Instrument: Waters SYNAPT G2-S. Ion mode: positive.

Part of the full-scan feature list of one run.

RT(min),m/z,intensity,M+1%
0.43,310.937,5.6e2,-
0.43,130.050,4.2e2,-
0.71,125.071,2.7e3,-
0.77,218.988,1.9e3,-
0.77,158.093,1.9e3,-
0.77,219.048,1.6e3,-
0.77,332.095,1.6e3,-
0.85,142.939,2.4e3,-
0.85,183.076,1.3e3,-
0.85,169.061,1.3e3,-
0.85,128.072,1.3e3,-
0.85,202.108,1.3e3,-
0.85,250.038,1.0e3,-
0.85,155.082,9.1e2,-
0.85,124.040,9.1e2,-
0.85,140.034,7.9e2,-
0.85,317.084,7.3e2,-
0.85,159.077,5.8e2,-
0.91,291.163,2.6e3,-
0.91,160.097,2.5e3,-
0.91,230.139,2.2e3,-
0.91,328.955,2.1e3,-
0.91,404.998,1.8e3,-
0.91,248.112,1.7e3,-
0.91,154.087,1.7e3,-
0.91,261.094,1.4e3,-
0.91,261.988,1.4e3,-
0.91,469.103,1.3e3,-
0.91,227.102,1.1e3,-
0.91,341.027,1.1e3,-
0.99,353.084,2.6e3,-
0.99,190.017,2.4e3,-
0.99,124.051,2.2e3,-
0.99,170.081,1.7e3,-
0.99,313.064,1.5e3,-
0.99,137.060,1.3e3,-
0.99,363.028,9.1e2,-
0.99,308.086,8.2e2,-
0.99,213.098,6.7e2,-
1.04,172.097,2.7e3,-
1.04,150.056,2.6e3,-
1.04,230.102,2.6e3,-
1.04,147.045,2.3e3,-
1.04,230.115,2.3e3,-
1.04,383.093,2.3e3,-
1.04,224.067,1.9e3,-
1.04,235.080,1.6e3,-
1.04,227.139,1.4e3,-
1.04,197.006,1.3e3,-
1.04,124.992,1.1e3,-
1.04,313.083,1.1e3,-
1.04,200.092,1.0e3,-
1.04,148.062,7.6e2,-
1.04,193.931,4.6e2,-
1.04,357.078,4.5e2,-
1.10,327.080,2.0e3,-
1.10,269.110,1.9e3,-
1.10,184.097,1.7e3,-
1.10,177.066,1.2e3,-
1.10,274.165,8.1e2,-
1.18,163.087,2.2e3,-
1.18,121.066,2.0e3,-
1.18,287.100,1.9e3,-
1.18,213.087,1.7e3,-
1.18,119.017,1.6e3,-
1.18,229.032,1.6e3,-
1.18,191.038,1.6e3,-
1.18,310.099,1.5e3,-
1.18,280.093,9.7e2,-
1.18,356.171,9.2e2,-
1.18,201.038,8.7e2,-
1.18,339.094,8.6e2,-
1.18,408.125,8.0e2,-
1.18,224.102,5.6e2,-
1.18,309.178,4.8e2,-
1.24,156.139,2.7e3,-
1.24,222.038,2.4e3,-
1.24,288.121,2.2e3,-
1.24,169.097,2.0e3,-
1.24,182.045,1.6e3,-
1.24,267.077,1.6e3,-
1.24,167.081,1.5e3,-
1.24,300.051,1.4e3,-
1.24,149.071,1.2e3,-
1.24,385.115,1.1e3,-
1.24,182.997,1.1e3,-
1.24,121.077,1.0e3,-
1.24,281.074,8.2e2,-
1.24,183.064,7.9e2,-
1.24,283.126,5.8e2,-
1.24,215.971,5.7e2,-
1.24,177.957,5.0e2,-
1.24,100.957,4.7e2,-
1.24,401.066,4.4e2,-
1.32,243.042,2.6e3,-
1.32,104.071,2.1e3,-
1.32,185.093,1.7e3,-
1.32,165.016,1.3e3,-
1.32,395.081,8.4e2,-
1.32,164.931,7.9e2,-
1.32,406.096,7.7e2,-
1.32,297.052,4.1e2,-
1.38,199.059,2.4e3,-
1.38,359.036,1.7e3,-
1.38,166.123,9.3e2,-
1.38,112.957,7.0e2,-
1.38,264.933,3.2e2,-
1.45,261.098,2.4e3,-
1.45,108.045,2.1e3,-
1.45,222.078,2.0e3,-
1.45,244.061,2.0e3,-
1.45,189.043,1.7e3,-
1.45,197.045,1.3e3,-
1.45,133.077,4.9e2,-
1.45,151.007,3.2e2,-
1.51,132.044,2.5e3,-
1.51,159.065,1.6e3,-
1.51,190.934,1.2e3,-
1.51,112.076,7.9e2,-
1.51,139.989,6.9e2,-
1.51,209.939,5.2e2,-
1.51,438.189,4.4e2,-
1.57,155.082,2.1e3,-
1.57,195.913,1.7e3,-
1.57,190.046,7.0e2,-
1.57,167.918,6.7e2,-
1.57,130.967,6.2e2,-
1.57,159.957,5.3e2,-
1.65,196.133,1.8e3,-
1.65,137.988,1.7e3,-
1.71,156.064,2.6e3,-
1.71,132.067,2.3e3,-
1.79,271.077,2.0e3,-
1.79,162.023,1.4e3,-
1.79,213.087,1.4e3,-
1.85,214.107,2.2e3,-
1.85,241.069,2.1e3,-
1.85,210.076,1.9e3,-
1.85,237.087,1.8e3,-
1.85,162.092,1.7e3,-
1.85,412.125,1.6e3,-
1.93,299.109,2.7e3,-
1.93,292.119,2.7e3,-
1.93,134.097,2.6e3,-
1.93,368.097,2.6e3,-
1.93,293.114,2.5e3,-
1.93,438.140,1.9e3,-
1.93,370.113,1.8e3,-
1.93,249.125,1.7e3,-
1.99,111.045,2.7e3,-
1.99,244.097,2.6e3,-
1.99,224.128,2.5e3,-
1.99,187.109,2.5e3,-
1.99,264.123,2.5e3,-
1.99,297.143,2.4e3,-
1.99,145.065,2.3e3,-
1.99,297.094,2.0e3,-
1.99,411.090,2.0e3,-
1.99,199.095,2.0e3,-
1.99,193.097,1.7e3,-
1.99,208.060,1.4e3,-
2.05,234.113,2.7e3,-
2.05,369.116,2.4e3,-
2.05,183.065,2.3e3,-
2.05,351.106,2.3e3,-
2.05,288.123,2.2e3,-
2.05,246.112,2.2e3,-
2.05,265.068,2.1e3,-
2.05,218.118,2.0e3,-
2.05,467.115,1.9e3,-
2.05,182.118,1.9e3,-
2.05,231.063,1.7e3,-
2.13,121.065,2.4e3,-
2.13,443.153,2.3e3,-
2.13,119.050,2.1e3,-
2.13,269.100,2.0e3,-
2.13,105.071,1.9e3,-
2.13,205.048,1.9e3,-
2.13,465.135,1.4e3,-
2.41,233.080,2.7e3,-
2.41,247.096,2.7e3,-
2.41,276.083,2.5e3,-
2.41,203.070,2.4e3,-
2.41,182.058,2.2e3,-
2.41,328.118,2.0e3,-
2.41,295.151,1.8e3,-
2.41,119.086,1.8e3,-
2.41,293.100,1.5e3,-
2.41,353.157,1.3e3,-
2.41,271.098,1.1e3,-
2.47,235.096,2.7e3,-
2.47,449.105,2.3e3,-
2.47,305.098,2.3e3,-
2.47,291.121,1.6e3,-
2.47,237.111,1.2e3,-
2.53,403.100,2.2e3,-
2.53,453.137,2.1e3,-
2.53,479.151,1.9e3,-
2.53,405.171,1.9e3,-
2.53,429.170,1.7e3,-
2.53,433.110,1.6e3,-
2.53,217.086,1.6e3,-
2.53,451.118,1.5e3,-
2.53,301.106,1.2e3,-
2.53,291.085,9.1e2,-
2.61,263.089,2.6e3,-
2.61,309.130,2.6e3,-
2.61,277.106,2.4e3,-
2.61,107.086,2.3e3,-
2.61,131.086,2.3e3,-
2.61,419.094,2.2e3,-
2.61,121.102,1.6e3,-
2.61,435.126,1.6e3,-
2.61,297.131,1.6e3,-
2.61,439.158,1.4e3,-
2.61,451.154,1.2e3,-
2.61,369.116,1.2e3,-
2.61,175.112,1.2e3,-
2.61,313.161,1.1e3,-
2.67,371.132,2.0e3,-
2.67,147.080,2.0e3,-
2.67,306.097,1.7e3,-
2.67,493.166,1.6e3,-
2.67,245.079,1.4e3,-
2.67,219.138,1.0e3,-
2.67,404.098,8.5e2,-
2.75,263.126,1.2e3,-
2.75,173.097,1.1e3,-
2.75,103.055,1.1e3,-
2.81,290.100,2.7e3,-
2.89,219.102,2.1e3,-
2.89,279.092,1.9e3,-
2.89,285.131,1.8e3,-
2.89,252.123,1.7e3,-
2.89,266.105,1.2e3,-
2.89,178.087,9.8e2,-
2.95,133.102,1.5e3,-
2.95,297.111,8.9e2,-
3.01,405.115,2.3e3,-
3.01,239.125,1.0e3,-
3.01,235.132,9.4e2,-
3.01,143.086,9.1e2,-
3.01,151.112,7.7e2,-
3.01,315.084,7.3e2,-
3.01,419.131,5.3e2,-
3.09,461.106,2.5e3,-
3.09,480.186,1.8e3,-
3.09,467.150,1.6e3,-
3.09,201.125,1.6e3,-
3.09,217.122,1.2e3,-
3.09,187.075,1.1e3,-
3.09,116.071,1.1e3,-
3.09,411.163,1.0e3,-
3.09,287.125,9.1e2,-
3.09,306.136,8.6e2,-
3.09,339.177,6.7e2,-
3.15,417.115,1.2e3,-
3.15,313.112,1.1e3,-
3.15,243.137,1.1e3,-
3.15,201.956,9.5e2,-
3.15,475.120,9.3e2,-
3.15,141.070,7.8e2,-
3.23,293.137,2.3e3,-
3.23,153.055,1.7e3,-
3.23,374.253,1.5e3,-
3.23,193.050,1.3e3,-
3.23,245.129,1.1e3,-
3.23,275.126,8.6e2,-
3.23,303.088,6.0e2,-
3.29,132.081,1.7e3,-
3.29,203.107,1.4e3,-
3.29,371.125,8.3e2,-
3.29,115.040,5.2e2,-
3.37,287.146,2.4e3,-
3.37,277.070,2.3e3,-
3.37,352.212,1.0e3,-
3.37,287.088,1.0e3,-
3.37,227.070,7.4e2,-
3.37,109.102,6.9e2,-
3.43,447.196,2.2e3,-
3.43,448.253,2.0e3,-
3.43,263.128,2.0e3,-
3.43,381.116,1.9e3,-
3.43,271.204,1.4e3,-
3.43,470.180,1.3e3,-
3.43,314.139,1.2e3,-
3.43,229.141,1.0e3,-
3.43,232.096,7.6e2,-
3.49,136.076,1.7e3,-
3.49,319.114,1.3e3,-
3.49,153.069,1.1e3,-
3.49,329.098,9.3e2,-
3.49,489.136,6.7e2,-
3.49,331.113,5.4e2,-
3.49,335.151,5.1e2,-
3.57,250.112,1.5e3,-
3.57,365.118,1.4e3,-
3.57,225.124,9.4e2,-
3.62,461.104,2.3e3,-
3.62,401.141,1.1e3,-
3.62,369.115,1.0e3,-
3.62,199.076,5.4e2,-
3.62,431.189,4.5e2,-
3.62,461.141,4.0e2,-
3.70,485.152,2.2e3,-
3.70,291.130,1.3e3,-
3.70,321.094,1.2e3,-
3.70,173.079,1.1e3,-
3.70,279.122,1.1e3,-
3.70,255.102,4.2e2,-
3.76,233.117,2.0e3,-
3.76,215.107,6.5e2,-
3.76,211.130,6.4e2,-
3.84,407.134,2.6e3,-
3.84,271.151,2.4e3,-
3.84,199.181,2.2e3,-
3.84,313.163,2.2e3,-
3.84,225.109,1.0e3,-
3.84,377.084,9.9e2,-
3.84,367.099,9.1e2,-
3.84,234.112,7.5e2,-
3.84,487.121,6.4e2,-
3.90,445.108,2.7e3,-
3.90,421.145,1.8e3,-
3.90,271.095,5.9e2,-
3.96,326.196,1.6e3,-
3.96,196.912,5.6e2,-
4.04,136.932,1.0e3,-
4.04,233.013,9.9e2,-
4.04,395.134,6.2e2,-
4.10,423.126,2.6e3,-
4.10,268.097,1.1e3,-
4.10,303.080,8.6e2,-
4.10,523.252,6.9e2,-
4.10,465.136,6.4e2,-
4.10,325.054,4.2e2,-
4.18,457.204,1.7e3,-
4.18,126.972,1.6e3,-
4.18,135.081,1.4e3,-
4.18,331.117,6.8e2,-
4.18,187.127,4.5e2,-
4.23,413.139,2.7e3,-
4.23,149.097,2.2e3,-
4.23,159.117,1.2e3,-
4.23,237.111,1.2e3,-
4.23,232.997,7.8e2,-
4.23,141.070,7.8e2,-
4.23,121.102,4.4e2,-
4.23,279.157,3.9e2,-
4.31,135.117,2.7e3,-
4.31,265.143,2.7e3,-
4.31,356.103,1.9e3,-
4.31,261.110,1.0e3,-
4.31,229.156,1.0e3,-
4.31,175.149,6.6e2,-
4.31,477.171,5.9e2,-
4.31,281.136,5.7e2,-
4.31,171.117,5.2e2,-
4.31,180.102,4.5e2,-
4.31,153.066,3.9e2,-
4.37,461.108,2.2e3,-
4.37,195.138,2.2e3,-
4.37,177.127,1.9e3,-
4.37,289.106,8.2e2,-
4.37,175.075,6.8e2,-
4.37,259.094,6.2e2,-
4.37,353.156,3.4e2,-
4.43,229.086,2.2e3,-
4.43,165.091,1.7e3,-
4.43,370.222,1.6e3,-
4.43,303.074,6.0e2,-
4.51,147.117,1.9e3,-
4.51,140.069,1.9e3,-
4.51,275.126,1.7e3,-
4.51,301.162,1.7e3,-
4.51,387.162,1.5e3,-
4.51,450.174,1.2e3,-
4.51,158.962,1.1e3,-
4.51,211.133,9.4e2,-
4.51,114.972,8.5e2,-
4.51,189.127,7.7e2,-
4.51,325.058,5.3e2,-
4.51,207.112,3.3e2,-
4.57,356.242,1.4e3,-
4.57,236.939,1.4e3,-
4.57,144.992,8.1e2,-
4.57,231.137,5.7e2,-
4.57,307.150,5.1e2,-
4.57,207.109,4.8e2,-
4.57,111.969,4.1e2,-
4.65,293.136,2.4e3,-
4.65,235.131,2.1e3,-
4.65,297.167,6.7e2,-
4.65,389.815,5.4e2,-
4.71,411.161,1.9e3,-
4.71,291.121,1.9e3,-
4.71,433.153,1.9e3,-
4.71,229.122,1.7e3,-
4.71,405.115,1.1e3,-
4.71,255.210,1.0e3,-
